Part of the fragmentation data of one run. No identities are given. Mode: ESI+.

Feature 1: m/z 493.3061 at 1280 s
#m/e | rel. int.
67.0500 | 3
77.0378 | 2
81.0704 | 4
105.0330 | 38
106.0343 | 2
121.1017 | 2
123.0461 | 3
135.1152 | 3
179.0704 | 100
180.0733 | 15
181.0736 | 2
197.0774 | 2
219.2114 | 7
221.0775 | 3
237.2202 | 6
311.2553 | 18
312.2578 | 5
353.2794 | 2
371.3149 | 2
415.2854 | 66
416.2849 | 22
417.2850 | 2
475.3067 | 3

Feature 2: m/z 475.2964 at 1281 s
#m/e | rel. int.
95.0862 | 4
97.1009 | 2
105.0336 | 33
117.0547 | 100
118.0590 | 4
121.1024 | 5
135.0669 | 2
135.1143 | 4
149.1337 | 2
179.0710 | 3
221.0838 | 7
233.0841 | 4
237.2234 | 2
247.2435 | 5
265.2543 | 5
339.2858 | 12
340.2940 | 2
381.2998 | 36
382.3008 | 7
415.2929 | 3
475.2981 | 3

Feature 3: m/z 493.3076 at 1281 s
#m/e | rel. int.
97.1040 | 3
105.0338 | 28
106.0327 | 3
121.0997 | 4
123.0440 | 3
135.1165 | 3
179.0710 | 100
180.0731 | 10
197.0788 | 3
219.2097 | 5
220.2146 | 2
221.0792 | 4
237.2223 | 5
311.2571 | 19
312.2576 | 6
415.2879 | 64
416.2856 | 17
417.2902 | 3

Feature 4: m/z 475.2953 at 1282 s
#m/e | rel. int.
81.0683 | 2
83.0854 | 3
97.1027 | 3
105.0333 | 38
106.0376 | 2
107.0842 | 2
117.0550 | 100
118.0555 | 4
121.1008 | 8
135.1169 | 4
149.1347 | 3
221.0798 | 8
233.0805 | 2
237.2220 | 3
247.2457 | 3
265.2483 | 5
339.2874 | 12
340.2776 | 3
381.2992 | 37
382.3031 | 8
383.3007 | 2
415.2820 | 4

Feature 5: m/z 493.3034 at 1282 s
#m/e | rel. int.
77.0388 | 4
79.0500 | 3
83.0864 | 2
93.0756 | 2
95.0847 | 2
97.0979 | 3
105.0326 | 47
121.0992 | 6
123.0417 | 3
137.1312 | 3
179.0690 | 100
180.0768 | 6
180.1490 | 2
181.0699 | 2
197.0834 | 3
219.2097 | 6
221.0752 | 5
237.2204 | 5
311.2580 | 26
312.2759 | 4
415.2816 | 59
416.2892 | 20
417.2940 | 4
428.6784 | 2
475.3190 | 3
476.3462 | 2

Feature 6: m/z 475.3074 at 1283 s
#m/e | rel. int.
97.1003 | 2
105.0338 | 29
106.0362 | 2
117.0545 | 100
118.0605 | 3
121.1006 | 4
123.1172 | 2
135.1182 | 2
221.0828 | 7
233.0793 | 3
237.2271 | 3
247.2414 | 3
265.2527 | 4
339.2911 | 10
381.2974 | 30
382.3050 | 6
415.2929 | 4
475.3045 | 3

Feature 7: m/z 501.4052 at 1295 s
#m/e | rel. int.
67.0533 | 8
69.0691 | 9
79.0535 | 9
81.0702 | 100
83.0853 | 7
85.0630 | 7
85.0976 | 9
95.0861 | 60
99.0778 | 9
101.0549 | 8
123.1206 | 6
135.1225 | 7
137.1328 | 96
138.1358 | 12
153.1360 | 9
155.1427 | 92
156.1493 | 10
157.1577 | 9
195.2136 | 7
196.1716 | 8
219.2134 | 15
229.1782 | 9
237.2245 | 35
255.2319 | 31
374.3132 | 6

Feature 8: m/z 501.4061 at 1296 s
#m/e | rel. int.
67.0559 | 8
69.0708 | 6
81.0692 | 100
82.0759 | 7
83.0883 | 4
95.0856 | 27
97.0987 | 7
99.0793 | 5
111.0870 | 4
121.0990 | 9
135.1190 | 4
137.1332 | 87
138.1311 | 9
149.1773 | 4
153.1236 | 4
155.1423 | 67
157.1177 | 7
167.1737 | 4
171.1375 | 6
185.1517 | 4
211.1585 | 5
219.2121 | 19
229.1803 | 10
237.2219 | 24
238.2266 | 4
255.2338 | 16
256.2375 | 6

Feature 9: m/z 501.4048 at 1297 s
#m/e | rel. int.
71.0848 | 3
73.0661 | 3
81.0700 | 89
82.0767 | 10
83.0820 | 5
95.0857 | 43
96.0891 | 5
97.1016 | 4
99.0795 | 5
109.0985 | 4
111.0760 | 3
125.0942 | 3
125.1286 | 4
135.1163 | 3
137.1337 | 100
138.1346 | 10
139.1123 | 4
139.1462 | 3
149.1673 | 4
155.1439 | 50
156.1452 | 5
171.1322 | 6
173.1499 | 3
173.1890 | 3
185.1519 | 4
200.1976 | 3
219.2103 | 17
229.1810 | 4
237.2201 | 19
255.2296 | 7
256.2316 | 3

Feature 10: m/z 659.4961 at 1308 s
#m/e | rel. int.
95.0851 | 7
111.1077 | 5
117.0709 | 6
179.1669 | 6
217.1907 | 10
218.2033 | 6
235.2043 | 30
237.2217 | 17
253.2130 | 10
269.0810 | 5
309.2408 | 82
310.2432 | 17
311.2547 | 97
312.2628 | 20
327.2549 | 30
329.2708 | 21
329.3763 | 7
371.2796 | 38
372.2875 | 8
545.4509 | 100
546.4542 | 38
547.4561 | 7
563.4544 | 9
564.4763 | 5
605.4779 | 7
623.4971 | 6

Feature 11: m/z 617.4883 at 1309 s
#m/e | rel. int.
83.0881 | 7
97.1005 | 4
103.0420 | 8
109.0982 | 6
111.1199 | 8
121.0951 | 6
125.1305 | 9
137.1355 | 4
143.0999 | 4
151.1470 | 5
165.1292 | 5
207.2126 | 13
217.1944 | 26
219.2103 | 15
235.2063 | 34
236.2104 | 10
237.2183 | 19
237.2847 | 5
253.2160 | 56
254.2216 | 11
255.2339 | 14
309.2461 | 14
311.2589 | 100
312.2560 | 19
327.2514 | 81
328.2626 | 17
329.2644 | 22
330.2810 | 6
345.2563 | 12
545.4551 | 17
545.5555 | 5
546.4681 | 6
563.4646 | 30
564.4642 | 17
573.2106 | 5
581.4895 | 7

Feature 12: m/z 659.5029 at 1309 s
#m/e | rel. int.
157.1324 | 6
183.1548 | 5
216.8166 | 6
219.1713 | 6
235.2049 | 20
236.2134 | 5
237.2159 | 14
253.2222 | 9
255.2262 | 7
309.2402 | 100
310.2470 | 13
311.2567 | 82
312.2610 | 19
313.2462 | 5
313.3648 | 5
321.2755 | 5
327.2563 | 24
328.2417 | 8
328.2764 | 13
329.2794 | 7
371.2756 | 40
372.2816 | 7
545.4555 | 91
545.6265 | 5
546.4573 | 36
546.5484 | 13
547.4622 | 8
563.4643 | 7
563.5646 | 5
564.4622 | 6
605.4616 | 7

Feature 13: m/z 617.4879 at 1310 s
#m/e | rel. int.
81.0703 | 7
83.0860 | 5
85.0745 | 4
95.0841 | 12
103.0383 | 6
109.1066 | 10
111.1150 | 6
121.0995 | 5
123.1181 | 10
137.1271 | 7
151.1491 | 8
207.2084 | 17
217.1973 | 17
218.1961 | 5
235.2030 | 48
235.2800 | 6
236.2035 | 5
237.2256 | 15
253.2155 | 64
254.2193 | 10
255.2384 | 8
309.2442 | 12
311.2573 | 100
312.2643 | 27
313.2647 | 5
327.2509 | 88
328.2545 | 20
329.2668 | 23
330.2728 | 7
345.2623 | 12
423.3020 | 5
545.4566 | 12
546.4510 | 6
563.4606 | 46
564.4669 | 17
565.4620 | 5

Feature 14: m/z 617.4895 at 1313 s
#m/e | rel. int.
67.0554 | 6
81.0686 | 8
83.0853 | 7
95.0839 | 13
97.1012 | 9
103.0390 | 10
109.1020 | 9
111.1153 | 8
113.0997 | 5
121.0985 | 5
123.1153 | 12
125.1355 | 8
135.1157 | 7
137.1308 | 8
151.1490 | 9
207.2146 | 11
217.1929 | 19
235.2039 | 37
236.2082 | 15
237.2248 | 23
253.2169 | 53
254.2174 | 13
255.2283 | 5
309.2427 | 14
311.2576 | 100
312.2625 | 23
312.3219 | 6
327.2522 | 84
328.2586 | 18
329.2673 | 34
330.2820 | 6
345.2560 | 12
545.4628 | 17
546.4534 | 7
563.4661 | 30
564.4737 | 14

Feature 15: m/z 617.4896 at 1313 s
#m/e | rel. int.
81.0701 | 9
95.0868 | 10
97.1001 | 4
103.0368 | 4
111.1175 | 5
121.0970 | 7
123.1171 | 6
137.1087 | 9
151.1469 | 10
165.1262 | 6
187.0950 | 5
207.2132 | 11
217.1957 | 23
218.2010 | 5
219.2087 | 11
235.2064 | 54
236.2128 | 8
237.2235 | 21
253.2150 | 58
254.2193 | 8
255.2369 | 10
271.2242 | 5
309.2473 | 10
311.2584 | 100
312.2632 | 18
327.2557 | 83
328.2583 | 16
329.2653 | 25
330.2723 | 6
330.3134 | 5
345.2648 | 9
545.4456 | 14
546.4610 | 5
563.4609 | 37
563.6095 | 7
564.4675 | 13

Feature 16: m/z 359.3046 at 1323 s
#m/e | rel. int.
57.0741 | 4
67.0539 | 15
69.0699 | 15
71.0846 | 100
72.0875 | 9
79.0697 | 5
81.0701 | 35
83.0861 | 44
85.1004 | 79
86.1049 | 7
89.0564 | 4
95.0862 | 65
96.0900 | 13
97.1003 | 45
98.1053 | 5
99.1150 | 13
103.0719 | 7
109.1016 | 58
110.1040 | 9
111.1176 | 11
113.1318 | 6
123.1165 | 28
125.1325 | 6
137.1458 | 6
139.1463 | 4
151.1509 | 7
152.1647 | 4
165.1634 | 4
201.1784 | 4
210.9819 | 4
241.2466 | 4
267.2681 | 23
268.2753 | 6
285.2806 | 7
341.3005 | 20
342.3039 | 6

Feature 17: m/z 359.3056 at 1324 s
#m/e | rel. int.
57.0349 | 3
57.0681 | 4
67.0556 | 18
67.0833 | 3
69.0688 | 16
71.0851 | 100
72.0877 | 6
75.0440 | 6
81.0689 | 35
82.0748 | 4
83.0863 | 23
84.0881 | 3
85.0663 | 3
85.1006 | 86
86.1042 | 4
95.0853 | 73
96.0885 | 4
97.1016 | 26
99.1171 | 11
103.0752 | 4
109.1014 | 26
110.1022 | 4
111.1180 | 19
113.1320 | 7
123.1180 | 19
124.1214 | 4
125.1331 | 5
127.1474 | 6
137.1341 | 12
151.1540 | 3
155.1768 | 6
267.2623 | 22
268.2721 | 5
285.2749 | 11
341.3104 | 14

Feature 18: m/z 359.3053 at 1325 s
#m/e | rel. int.
57.0715 | 7
67.0540 | 19
69.0704 | 20
71.0852 | 100
72.0870 | 7
81.0704 | 51
83.0850 | 32
85.1014 | 71
86.1039 | 3
95.0860 | 76
96.0877 | 7
97.1002 | 30
98.1018 | 3
99.1159 | 13
103.0748 | 4
109.1005 | 31
110.1062 | 3
111.1166 | 16
113.1317 | 10
123.1167 | 19
125.1320 | 4
127.1464 | 7
137.1327 | 11
139.1437 | 5
151.1511 | 5
153.1683 | 3
155.1915 | 3
233.2304 | 5
249.2499 | 5
267.2668 | 21
268.2691 | 5
285.2780 | 9
341.3072 | 17
342.3237 | 3

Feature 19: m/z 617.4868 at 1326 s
#m/e | rel. int.
83.0907 | 7
91.0588 | 4
95.0861 | 7
121.1037 | 8
123.1148 | 9
125.1394 | 5
126.1346 | 5
135.1166 | 13
137.1320 | 5
152.1530 | 5
194.1849 | 4
201.1217 | 5
207.2130 | 16
217.1929 | 21
219.2156 | 7
235.2050 | 50
236.2064 | 7
237.2174 | 6
253.2154 | 71
254.2182 | 20
254.2747 | 5
255.2374 | 6
271.2452 | 7
288.2061 | 5
309.2477 | 10
311.2573 | 100
312.2580 | 22
327.2494 | 59
328.2497 | 20
329.2657 | 21
330.2556 | 5
345.2915 | 5
545.4354 | 10
563.4562 | 35
564.4875 | 15
581.5876 | 6

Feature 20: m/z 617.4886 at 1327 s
#m/e | rel. int.
83.0845 | 5
94.0940 | 4
95.0810 | 8
97.0979 | 10
109.1031 | 7
113.0868 | 4
121.1000 | 6
123.1154 | 8
125.1323 | 8
137.0930 | 5
151.1460 | 6
157.1242 | 5
207.2104 | 19
217.1948 | 23
219.2233 | 5
235.2061 | 58
236.2055 | 15
237.2197 | 15
253.2163 | 100
254.2238 | 14
255.2271 | 5
271.2178 | 7
309.2359 | 13
311.2590 | 85
312.2613 | 14
313.2805 | 4
327.2529 | 94
328.2522 | 20
329.2661 | 21
330.2719 | 5
345.2620 | 9
545.4688 | 4
563.4659 | 33
564.4744 | 10
565.4879 | 4
566.4684 | 4

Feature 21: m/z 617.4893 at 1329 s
#m/e | rel. int.
83.0851 | 9
95.0851 | 4
97.1088 | 5
109.1009 | 10
111.1136 | 6
121.1005 | 5
123.1109 | 7
137.1297 | 5
151.1472 | 4
165.1545 | 5
207.2121 | 10
207.2614 | 7
217.1925 | 12
219.2119 | 6
235.2052 | 50
236.2046 | 13
237.2200 | 10
253.2137 | 100
254.2199 | 9
255.2420 | 4
271.2330 | 9
309.2894 | 4
311.2574 | 72
311.3632 | 6
312.2632 | 17
327.2495 | 58
328.2606 | 13
328.2965 | 12
329.2700 | 20
329.3369 | 5
330.2694 | 8
345.2734 | 9
518.5117 | 5
563.4825 | 29
564.4639 | 11
565.4681 | 4

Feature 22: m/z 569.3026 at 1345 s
#m/e | rel. int.
83.0872 | 5
95.0878 | 9
97.1019 | 7
107.0865 | 6
109.1049 | 9
121.1008 | 16
123.1180 | 5
135.1127 | 14
137.1429 | 5
141.1256 | 5
149.1326 | 5
153.0158 | 7
219.2106 | 26
220.2157 | 7
227.0730 | 6
237.2203 | 21
238.2407 | 9
255.0650 | 24
256.0674 | 5
256.2521 | 4
273.0771 | 100
274.0727 | 9
275.0786 | 4
283.0966 | 5
299.2200 | 5
311.2536 | 13
311.3252 | 5
517.4545 | 7

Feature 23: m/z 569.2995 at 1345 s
#m/e | rel. int.
81.0686 | 5
83.0880 | 3
95.0834 | 12
97.1163 | 3
107.0833 | 4
121.1025 | 7
122.1027 | 3
123.1193 | 8
124.1167 | 3
125.0916 | 3
135.1156 | 11
137.1292 | 4
153.0210 | 3
219.2123 | 23
220.2206 | 5
227.0696 | 10
237.2204 | 22
238.2202 | 6
239.2200 | 3
255.0623 | 27
255.2500 | 4
256.0610 | 5
273.0755 | 100
274.0801 | 16
281.2117 | 5
283.0940 | 4
299.2271 | 6
311.2646 | 8
517.4175 | 3
535.4597 | 5

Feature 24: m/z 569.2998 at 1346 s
#m/e | rel. int.
67.0553 | 5
79.0526 | 3
81.0669 | 7
95.0835 | 4
97.0640 | 5
97.1006 | 3
107.0849 | 2
111.1171 | 2
121.0979 | 18
122.1408 | 2
123.1161 | 13
135.1229 | 8
136.1227 | 2
137.1326 | 7
139.1120 | 3
141.1238 | 4
149.1302 | 7
151.1470 | 3
153.0176 | 6
164.1648 | 3
219.2103 | 21
220.2128 | 9
227.0734 | 10
228.0747 | 4
237.2217 | 29
238.2379 | 4
241.2051 | 3
255.0649 | 18
256.0630 | 4
256.1059 | 3
273.0753 | 100
274.0747 | 15
275.0764 | 3
285.1259 | 3
299.2158 | 3
311.2723 | 7

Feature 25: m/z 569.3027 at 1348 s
#m/e | rel. int.
67.0550 | 5
81.0687 | 5
83.0858 | 4
97.0615 | 5
107.0846 | 7
111.0984 | 4
115.1149 | 4
121.1013 | 13
123.1168 | 7
135.1170 | 7
137.1314 | 4
138.1368 | 3
139.1039 | 3
149.1371 | 7
153.0204 | 7
155.1383 | 4
171.1340 | 3
219.2099 | 19
220.2186 | 3
225.1817 | 3
227.0693 | 13
228.0786 | 4
237.2224 | 23
238.2213 | 7
243.2067 | 3
255.0677 | 18
255.1535 | 3
255.2423 | 3
273.0730 | 100
274.0830 | 16
275.0805 | 3
299.2252 | 10
300.2173 | 3
311.2551 | 14
510.3336 | 3
535.4550 | 4

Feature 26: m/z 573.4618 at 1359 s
#m/e | rel. int.
69.0737 | 4
83.0866 | 5
84.0900 | 4
103.0370 | 8
109.0990 | 6
111.0804 | 5
121.1018 | 6
135.1141 | 12
151.1152 | 4
157.1196 | 4
158.1374 | 4
191.1789 | 15
209.1908 | 14
219.2123 | 4
227.1942 | 6
237.2210 | 19
255.2354 | 12
283.2266 | 100
284.2284 | 19
297.2404 | 29
301.2390 | 21
302.2429 | 4
311.2567 | 70
312.2652 | 22
315.2494 | 15
329.2705 | 18
330.3127 | 8
519.4403 | 79
519.5478 | 15
520.4398 | 23
521.4377 | 6

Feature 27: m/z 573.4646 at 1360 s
#m/e | rel. int.
83.0855 | 5
103.0375 | 5
107.0843 | 3
121.1032 | 9
123.1227 | 2
135.1169 | 6
143.1131 | 3
191.1810 | 9
192.1818 | 3
209.1919 | 17
210.1952 | 3
219.2063 | 10
223.2043 | 5
227.1979 | 8
228.1986 | 4
237.2191 | 16
238.2318 | 4
241.2143 | 3
255.2269 | 5
283.2263 | 100
284.2298 | 22
284.2898 | 3
297.2449 | 33
298.2456 | 7
301.2365 | 29
302.2399 | 5
311.2570 | 93
312.2627 | 20
313.2724 | 5
315.2537 | 6
329.2665 | 25
330.2782 | 5
519.4399 | 84
520.4379 | 33
520.6608 | 3
521.4493 | 7

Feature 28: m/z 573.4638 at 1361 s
#m/e | rel. int.
97.0638 | 3
97.1008 | 4
103.0388 | 10
121.1008 | 4
123.1162 | 4
125.0952 | 3
135.1183 | 5
149.1341 | 3
163.1538 | 3
191.1799 | 15
209.1891 | 15
210.2004 | 3
219.2069 | 10
223.2043 | 6
227.1978 | 8
237.2181 | 20
238.2215 | 5
255.2247 | 9
256.2364 | 3
283.2268 | 90
284.2307 | 18
297.2421 | 33
298.2443 | 9
301.2383 | 27
302.2405 | 7
311.2577 | 100
312.2613 | 24
313.2604 | 4
315.2495 | 7
329.2670 | 24
330.2710 | 7
519.4417 | 83
520.4443 | 40
520.6030 | 3
521.4452 | 6
522.4467 | 3

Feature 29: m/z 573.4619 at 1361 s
#m/e | rel. int.
81.0700 | 2
83.0863 | 2
103.0393 | 12
107.0823 | 4
109.1021 | 3
121.0983 | 7
123.1167 | 4
135.1157 | 3
139.1046 | 3
191.1810 | 10
209.1897 | 11
210.1965 | 3
219.2137 | 6
223.2079 | 3
227.1990 | 6
237.2197 | 16
238.2251 | 4
255.2288 | 8
255.2853 | 3
283.2262 | 100
284.2302 | 19
297.2392 | 20
298.2511 | 8
301.2362 | 23
302.2378 | 6
311.2598 | 77
312.2616 | 19
313.2518 | 3
315.2485 | 9
329.2678 | 28
330.2646 | 9
519.4401 | 69
519.5917 | 4
520.4401 | 24
521.4464 | 5
522.4374 | 3

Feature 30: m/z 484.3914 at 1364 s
#m/e | rel. int.
67.0523 | 5
79.0537 | 7
81.0708 | 6
91.0526 | 6
93.0699 | 47
94.0729 | 5
95.0815 | 4
97.0663 | 6
97.1030 | 5
107.0863 | 71
108.0885 | 6
109.0998 | 10
115.0780 | 5
121.1005 | 4
129.1277 | 3
135.1175 | 100
136.1208 | 22
139.1112 | 6
149.1283 | 3
153.1285 | 11
157.1415 | 4
185.1475 | 5
219.2107 | 13
220.2195 | 4
237.2203 | 24
238.2349 | 7
255.2335 | 23
256.2519 | 5

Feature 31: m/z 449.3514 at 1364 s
#m/e | rel. int.
77.0346 | 4
91.0521 | 4
93.0692 | 28
94.0747 | 6
107.0862 | 39
108.0903 | 5
121.1038 | 10
135.1168 | 100
136.1186 | 6
165.1638 | 6
168.1371 | 7
177.1653 | 5
219.2080 | 9
220.2079 | 5
237.2682 | 5

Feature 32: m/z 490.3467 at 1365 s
#m/e | rel. int.
95.0814 | 10
337.2366 | 100
337.3036 | 20
338.2282 | 23
339.3125 | 12
429.3169 | 35

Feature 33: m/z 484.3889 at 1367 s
#m/e | rel. int.
79.0565 | 6
81.0664 | 4
83.0829 | 5
91.0525 | 5
93.0720 | 41
97.1019 | 4
107.0855 | 67
108.0881 | 3
109.1022 | 7
111.1105 | 4
115.0723 | 4
117.0609 | 4
121.0991 | 4
125.0911 | 4
125.1313 | 4
135.1183 | 100
136.1214 | 18
139.1114 | 4
143.1042 | 4
153.1274 | 7
157.1193 | 7
185.1619 | 6
199.1671 | 8
219.2093 | 9
237.2203 | 29
238.2355 | 7
255.2335 | 28

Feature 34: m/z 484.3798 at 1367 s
#m/e | rel. int.
81.0694 | 4
83.0834 | 4
91.0542 | 5
93.0707 | 68
95.0869 | 11
99.1324 | 4
107.0856 | 60
108.0897 | 5
109.0972 | 7
123.1125 | 4
127.1603 | 4
135.1170 | 100
136.1205 | 14
137.1353 | 4
153.1298 | 8
185.1520 | 7
186.1600 | 4
199.1680 | 5
219.2072 | 14
237.2195 | 23
238.2230 | 5
255.2279 | 30
256.2336 | 6

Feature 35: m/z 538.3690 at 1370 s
#m/e | rel. int.
97.1107 | 6
105.0364 | 13
122.1089 | 5
143.1485 | 7
179.0704 | 100
180.0718 | 20
339.2914 | 23
340.3203 | 9
443.3173 | 38
444.3227 | 18
503.4257 | 5

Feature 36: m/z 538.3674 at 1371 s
#m/e | rel. int.
93.0705 | 7
105.0303 | 13
117.0926 | 5
179.0711 | 100
180.0753 | 14
195.1281 | 7
221.0712 | 5
339.2862 | 38
339.3428 | 16
340.2926 | 8
443.3137 | 52
443.5124 | 6
444.3205 | 23

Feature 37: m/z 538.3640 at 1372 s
#m/e | rel. int.
79.0501 | 4
93.0664 | 4
105.0361 | 12
135.1168 | 5
179.0717 | 100
180.0777 | 7
197.0916 | 10
266.3188 | 4
292.1734 | 5
339.2873 | 17
340.2971 | 9
351.7351 | 5
443.3097 | 82
443.4451 | 5
444.3186 | 22
503.3286 | 8

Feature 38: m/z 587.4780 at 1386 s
#m/e | rel. int.
83.0853 | 4
109.1030 | 4
111.0885 | 5
111.1165 | 5
123.1233 | 5
125.1299 | 4
135.1153 | 5
151.1112 | 5
153.1188 | 4
157.1107 | 4
171.1383 | 6
205.1931 | 8
217.1940 | 6
219.2082 | 9
220.2200 | 4
223.2074 | 13
235.2059 | 6
237.2190 | 22
238.2234 | 5
253.2185 | 7
255.2372 | 13
256.2301 | 6
297.2407 | 93
298.2424 | 20
311.2566 | 94
312.2617 | 21
312.3238 | 7
313.2562 | 5
315.2511 | 17
316.2484 | 6
329.2654 | 16
489.4139 | 5
533.4557 | 100
534.4584 | 32
535.4594 | 6
551.4652 | 6

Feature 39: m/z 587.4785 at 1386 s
#m/e | rel. int.
69.0708 | 3
97.0741 | 3
103.0351 | 5
115.0772 | 3
121.1033 | 6
129.0892 | 3
135.1171 | 6
141.1530 | 3
151.1143 | 4
205.1916 | 9
206.1970 | 3
217.1917 | 3
219.2084 | 10
223.2047 | 17
224.2090 | 4
235.2047 | 12
236.2155 | 5
237.2213 | 14
238.2230 | 5
241.2207 | 5
253.2123 | 4
255.2311 | 12
256.2393 | 7
297.2423 | 83
298.2444 | 16
309.2383 | 3
311.2589 | 83
312.2615 | 15
315.2501 | 21
329.2724 | 16
330.2760 | 6
506.0669 | 4
533.4532 | 100
534.4587 | 38
535.4656 | 11
551.4639 | 4

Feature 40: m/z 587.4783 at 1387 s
#m/e | rel. int.
81.0689 | 5
121.1034 | 4
135.1199 | 8
136.1186 | 4
137.1346 | 3
167.1434 | 3
205.1936 | 8
217.1966 | 5
219.2082 | 4
223.2085 | 15
235.2040 | 6
236.2034 | 3
237.2195 | 15
238.2186 | 4
241.2155 | 3
253.2154 | 6
254.2211 | 3
254.2868 | 3
255.2321 | 12
256.2442 | 2
297.2436 | 100
298.2444 | 26
299.2426 | 4
311.2579 | 86
312.2620 | 18
313.2487 | 3
315.2523 | 22
316.2532 | 4
329.2689 | 16
489.4408 | 3
532.0402 | 3
533.4578 | 99
534.4602 | 42
535.4794 | 6
551.4664 | 4
552.4976 | 3

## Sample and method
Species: Glycocystis beckeri
MS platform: micrOTOF-Q II
Preparation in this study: Leaf material extracted (weight normalised), 50% acetonitrile extract, LC-MS/MS on micrOTOF-Q II, used for feature-based molecular networking.
This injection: setting: southwestern temperate; phylogenetic clade: ag; material: leaf extract
Project: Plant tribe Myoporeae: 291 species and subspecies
